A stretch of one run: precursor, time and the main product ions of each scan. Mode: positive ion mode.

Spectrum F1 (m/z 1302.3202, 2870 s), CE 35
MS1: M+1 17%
518.9831:34 1077.8165:31 1103.6224:47 1242.1432:51 1243.5555:100

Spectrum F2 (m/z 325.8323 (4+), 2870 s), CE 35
137.1095:7 152.0535:4 186.2842:4 213.1523:8 261.7935:7 268.5237:29 269.2609:100 283.0966:6 293.2474:5 307.1997:18 308.3842:4 342.8231:5

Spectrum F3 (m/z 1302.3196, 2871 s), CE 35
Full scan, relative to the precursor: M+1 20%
651.1613:100 1008.6556:31 1023.6967:39

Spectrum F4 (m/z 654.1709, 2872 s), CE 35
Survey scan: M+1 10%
271.1440:99 272.0969:91 273.1065:71 274.1615:19 404.1431:2 405.1760:3 433.0844:2 434.1453:4 435.1531:7 436.2421:2 475.1327:2 476.2375:3 477.1702:4 478.1910:3 503.3668:2 519.2156:16 520.1672:29 521.2074:100 522.1955:57 566.3317:3 567.1368:9 568.1836:9

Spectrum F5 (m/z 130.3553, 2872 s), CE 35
83.8424:100 101.8709:2

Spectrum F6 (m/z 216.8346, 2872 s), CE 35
80.9174:16 145.0290:15 173.0062:21 189.1084:84 199.0451:16 200.1035:18 202.0310:100

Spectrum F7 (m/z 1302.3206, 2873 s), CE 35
519.0356:100

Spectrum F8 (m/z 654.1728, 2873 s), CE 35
271.0869:89 272.1284:100 273.0968:64 274.1440:29 405.1967:2 434.1566:3 435.2455:5 436.2523:3 476.2260:3 477.3427:4 478.3425:2 503.3654:2 504.4263:2 519.1785:11 520.1463:32 521.1518:78 522.1564:79 565.9341:2 567.1296:7 568.1768:9 610.2640:3 636.1800:2

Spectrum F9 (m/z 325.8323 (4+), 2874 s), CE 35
169.1909:2 186.1784:7 248.2187:2 265.4518:2 268.2208:23 269.2250:100 270.1526:8 270.7579:2 283.0820:3 307.3530:6 308.1832:6 309.6591:3 343.1197:3

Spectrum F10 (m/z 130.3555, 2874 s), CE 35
83.8279:100 101.9661:2

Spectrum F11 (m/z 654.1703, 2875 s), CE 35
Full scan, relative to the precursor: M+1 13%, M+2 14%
271.0882:95 272.1024:100 273.0946:69 274.0787:30 403.3965:1 404.3252:2 405.2377:2 433.0664:3 434.1491:4 435.1555:5 436.1646:3 476.3351:3 477.2599:3 478.2123:3 504.3385:1 519.1721:12 520.2242:35 521.1805:72 522.2448:75 566.9363:8 568.1786:9 636.3149:2

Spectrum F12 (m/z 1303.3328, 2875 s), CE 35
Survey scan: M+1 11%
520.1740:16 650.8750:100 783.8612:22 1023.7766:34 1135.9897:16 1169.3254:16 1193.7622:42

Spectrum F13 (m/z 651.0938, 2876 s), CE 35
271.0832:100 403.2693:2 433.1737:5 475.1621:4 501.1938:1 519.1768:65 565.1891:6

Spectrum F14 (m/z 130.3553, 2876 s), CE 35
83.8694:100 101.9715:2

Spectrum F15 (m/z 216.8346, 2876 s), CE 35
142.9141:49 189.2046:64 198.1185:49 199.0144:100 202.1185:85

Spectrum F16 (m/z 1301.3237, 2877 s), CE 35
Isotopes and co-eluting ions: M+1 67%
651.2625:100 652.0367:23 784.1548:48 1255.2755:23

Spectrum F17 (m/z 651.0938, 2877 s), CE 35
271.1058:100 403.2369:2 433.1641:6 475.2171:3 501.1605:2 519.1232:67 565.0880:7

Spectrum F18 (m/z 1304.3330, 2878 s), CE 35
1001.0516:100

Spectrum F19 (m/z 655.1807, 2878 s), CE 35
271.0947:74 272.0621:90 273.0916:100 274.1740:33 275.1798:12 315.0154:2 329.3824:2 405.0063:3 406.3500:2 434.2333:2 435.2231:5 461.3079:3 477.1655:6 478.1227:3 504.2010:2 520.0792:14 521.1664:46 522.1940:65 523.2526:90 568.2283:11 569.2421:10 593.1779:3

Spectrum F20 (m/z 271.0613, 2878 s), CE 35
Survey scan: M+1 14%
118.8529:15 120.0707:2 121.0182:7 131.1266:2 145.0304:23 145.9973:6 147.1290:5 152.9945:100 153.9856:6 162.9754:3 198.2485:2 203.1052:19 225.0793:37 226.0651:5 227.0407:2 228.9496:23 229.9388:5 243.0765:17 244.1158:3 247.1456:3 252.0913:2 253.1251:2

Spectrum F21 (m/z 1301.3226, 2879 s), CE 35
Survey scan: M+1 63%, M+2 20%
650.9315:69 652.2131:100 1127.6068:34 1251.0615:96

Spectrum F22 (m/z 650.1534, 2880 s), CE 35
499.5428:100

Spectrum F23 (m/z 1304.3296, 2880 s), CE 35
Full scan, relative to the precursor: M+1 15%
1244.5742:100

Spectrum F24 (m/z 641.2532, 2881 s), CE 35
333.7478:100 554.1859:93 566.6459:49 604.1462:82 609.4033:66 623.6020:44

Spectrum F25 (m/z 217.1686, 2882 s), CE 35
173.0730:31 189.2643:21 199.2070:77 202.0257:100

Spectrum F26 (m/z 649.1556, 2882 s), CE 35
398.0310:100

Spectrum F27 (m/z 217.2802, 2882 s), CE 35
78.0379:35 173.3016:58 199.0832:43 202.0575:100

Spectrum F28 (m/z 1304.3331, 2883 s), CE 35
1035.1921:100

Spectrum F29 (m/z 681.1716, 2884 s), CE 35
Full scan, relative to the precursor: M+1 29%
258.1463:2 286.1453:9 301.1202:100 433.2631:2 463.1230:5 505.2228:3 531.2238:1 549.1397:56 552.3978:1 595.1116:7 637.1241:1 663.1148:2

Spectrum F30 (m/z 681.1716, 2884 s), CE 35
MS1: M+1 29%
258.1094:2 286.1801:10 301.1177:100 302.1936:8 433.1986:3 463.1141:5 505.1578:4 531.2244:1 549.1403:56 550.2322:7 552.3599:2 595.1337:8 637.2774:1 663.1249:1

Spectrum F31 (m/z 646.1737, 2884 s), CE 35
543.4622:22 616.1232:30 619.2051:22 627.4175:100

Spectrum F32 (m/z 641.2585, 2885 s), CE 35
413.7445:31 566.3352:35 567.1263:63 567.9438:59 581.4875:43 603.8060:100 631.8328:92

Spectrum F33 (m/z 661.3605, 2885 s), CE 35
383.1592:11 419.1870:16 439.4417:46 492.3521:13 518.1357:100 531.4255:18 580.0137:19 617.4752:33 643.6114:26

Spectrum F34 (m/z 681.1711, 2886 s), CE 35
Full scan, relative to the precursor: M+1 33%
258.1720:2 286.1066:10 301.1151:100 433.2642:2 463.1061:5 505.2580:4 531.2372:1 549.1435:55 595.1765:8 637.1408:1 663.0732:1

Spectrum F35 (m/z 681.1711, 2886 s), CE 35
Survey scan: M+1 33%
258.2096:2 286.1602:10 301.1505:100 302.1617:11 433.1932:2 463.1741:5 505.1868:4 531.2648:1 549.1573:56 550.2380:8 595.1562:8 596.1374:1 637.1835:2 663.1879:1

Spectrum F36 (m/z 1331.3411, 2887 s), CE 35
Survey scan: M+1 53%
495.3137:81 1184.8508:100 1266.7214:100 1299.9166:100

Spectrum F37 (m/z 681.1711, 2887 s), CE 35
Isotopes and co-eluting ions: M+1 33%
260.0321:2 286.1418:7 287.0385:4 288.0976:6 301.0898:100 302.0951:87 303.1593:57 434.1110:3 435.3139:4 462.7514:3 463.8198:2 464.9809:7 507.0889:3 533.0086:4 549.2029:12 550.1535:42 551.2603:81 553.4008:3 596.1340:10 597.1215:14 665.1380:2 665.7900:3

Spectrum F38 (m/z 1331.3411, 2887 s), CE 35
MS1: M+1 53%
1183.9576:91 1200.4819:100 1288.4645:61 1313.6440:43

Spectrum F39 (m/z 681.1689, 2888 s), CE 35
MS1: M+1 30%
258.1627:2 286.1160:8 301.1586:100 433.2841:2 463.1834:5 505.2247:3 531.2260:2 549.1376:51 595.1779:8 637.1172:1 663.1495:1

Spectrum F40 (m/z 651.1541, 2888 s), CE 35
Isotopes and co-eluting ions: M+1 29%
271.0638:100 272.0921:72 273.1613:59 403.2556:1 404.4291:2 405.2792:2 433.1203:2 434.0517:2 435.2042:5 475.2172:2 476.1068:2 477.2795:6 503.2507:1 519.1862:17 520.3079:34 521.1409:98 565.0984:2 566.1450:3 567.2123:12 609.1006:2 635.2162:2

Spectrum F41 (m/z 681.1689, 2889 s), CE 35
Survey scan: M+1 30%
258.1276:3 286.1688:9 301.1785:100 302.1883:5 433.2587:2 463.1706:5 505.1448:4 531.1979:1 549.1904:55 550.2477:5 595.1220:8 637.1676:1 663.1671:1

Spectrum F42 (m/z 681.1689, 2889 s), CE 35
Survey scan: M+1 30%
258.2337:4 286.0628:10 287.1371:7 288.1102:6 301.1525:100 302.1385:73 303.2238:70 345.2125:2 435.2632:2 464.1995:5 465.1805:7 505.1378:2 506.0943:2 507.2412:7 533.2405:3 549.2626:16 550.3241:31 551.1924:87 596.2936:4 597.1727:16 639.2437:3 665.2736:2

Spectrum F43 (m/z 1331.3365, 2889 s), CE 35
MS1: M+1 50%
952.7311:100

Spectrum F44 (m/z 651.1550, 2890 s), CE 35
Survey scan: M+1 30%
271.1421:100 313.2062:1 403.2158:2 433.2099:5 475.1575:3 501.2333:1 519.1204:66 565.0880:6

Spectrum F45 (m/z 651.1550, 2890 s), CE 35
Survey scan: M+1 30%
271.0931:92 272.0955:70 273.0385:60 403.2408:1 404.2286:1 405.2443:3 433.3115:2 434.2830:5 435.2513:6 476.1343:2 477.2024:5 502.1002:1 503.2173:2 519.1928:19 520.1566:24 521.1523:100 565.0464:1 566.4097:2 567.2198:13 609.1505:1 635.1528:2

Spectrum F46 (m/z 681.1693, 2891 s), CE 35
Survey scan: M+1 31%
258.0792:4 259.1959:2 286.1241:8 287.1365:6 288.1275:5 301.1106:100 302.1337:77 303.2047:69 435.2682:3 463.0746:2 463.9890:3 465.1745:6 506.5981:2 507.3046:5 533.1963:2 549.1708:15 550.3118:38 551.1872:85 596.4028:5 597.2521:12 639.2001:3 665.2240:2

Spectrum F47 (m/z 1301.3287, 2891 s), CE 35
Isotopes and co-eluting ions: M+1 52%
921.3912:50 1277.9430:100

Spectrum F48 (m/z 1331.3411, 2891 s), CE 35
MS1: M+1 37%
463.0468:40 813.6362:50 1105.3447:60 1107.1929:97 1148.5283:53 1198.2123:33 1312.6193:100 1315.1791:57

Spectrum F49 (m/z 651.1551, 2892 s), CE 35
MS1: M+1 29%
271.1108:100 313.1401:1 403.2666:2 433.1876:5 475.2269:3 501.1761:1 519.1488:66 565.1057:6

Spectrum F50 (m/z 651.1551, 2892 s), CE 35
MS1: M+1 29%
271.1437:100 272.1624:1 403.2828:2 433.1689:5 475.2124:4 501.2834:1 519.1851:69 520.1752:1 565.0621:6

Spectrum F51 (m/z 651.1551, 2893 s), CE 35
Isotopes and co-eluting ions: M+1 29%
271.0771:100 272.1530:73 273.1608:54 314.1671:1 403.2184:1 404.1913:1 405.2180:3 433.1793:3 434.2754:3 435.2459:6 475.2277:2 476.3891:2 477.2311:4 503.2599:2 519.2823:19 520.2875:27 521.1320:99 565.1522:1 566.3085:2 567.1422:11 609.2968:2 635.0858:1

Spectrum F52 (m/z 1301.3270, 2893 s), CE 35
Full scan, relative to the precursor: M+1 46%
808.7067:100 947.4500:94 1005.2151:70

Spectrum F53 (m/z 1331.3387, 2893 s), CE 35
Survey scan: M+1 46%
1229.1907:100

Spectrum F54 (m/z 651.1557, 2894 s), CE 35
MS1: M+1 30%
271.0897:100 313.1028:1 403.1317:2 433.1368:5 475.2372:3 501.2237:1 519.1497:62 565.1556:5

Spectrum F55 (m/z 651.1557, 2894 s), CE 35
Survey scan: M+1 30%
271.1400:100 272.1843:1 403.2720:2 433.2603:5 475.3164:4 501.2822:1 519.1762:67 520.1646:1 565.1168:6

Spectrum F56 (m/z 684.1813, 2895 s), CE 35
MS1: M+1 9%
258.1421:3 259.1186:3 286.0939:9 287.1280:8 288.1888:5 301.1378:100 302.1449:99 303.1370:78 304.1915:17 464.1093:4 465.1155:6 466.2617:3 507.2653:6 549.1417:13 550.1762:27 551.1719:87 552.1639:37 596.3738:4 597.1537:15 598.2064:7 639.1414:4 665.0623:3

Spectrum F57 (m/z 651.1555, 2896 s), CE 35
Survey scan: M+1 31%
271.1397:100 272.2087:1 313.2266:1 403.2543:3 433.1871:5 475.2135:4 501.1823:1 519.1495:70 520.2662:1 565.1176:7

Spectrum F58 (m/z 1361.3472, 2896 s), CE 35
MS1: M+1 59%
1230.0438:100

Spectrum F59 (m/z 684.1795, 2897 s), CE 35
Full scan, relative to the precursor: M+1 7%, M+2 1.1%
257.9847:3 259.1641:3 286.0775:10 287.0859:8 288.1265:7 301.1398:100 302.1461:95 303.1459:75 304.1446:16 464.2157:3 465.2178:7 506.1849:2 507.1861:8 508.3005:2 549.2100:13 550.3170:31 551.2098:76 552.1768:31 596.2300:3 597.1596:15 598.2654:6 665.2406:2

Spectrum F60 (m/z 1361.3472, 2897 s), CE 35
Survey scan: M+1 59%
653.3047:100 915.3335:75 1108.6095:55 1229.1118:60

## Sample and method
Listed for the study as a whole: Petroselinum crispum, blank sample
Instrument: LTQ-FT (Thermo Fisher Scientific)
Sample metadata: treatment: cultivation shelf grown; organism: Petroselinum crispum; tissue: root; cultivar: Paramount
Study: LC-MS analysis of parsley
Accession: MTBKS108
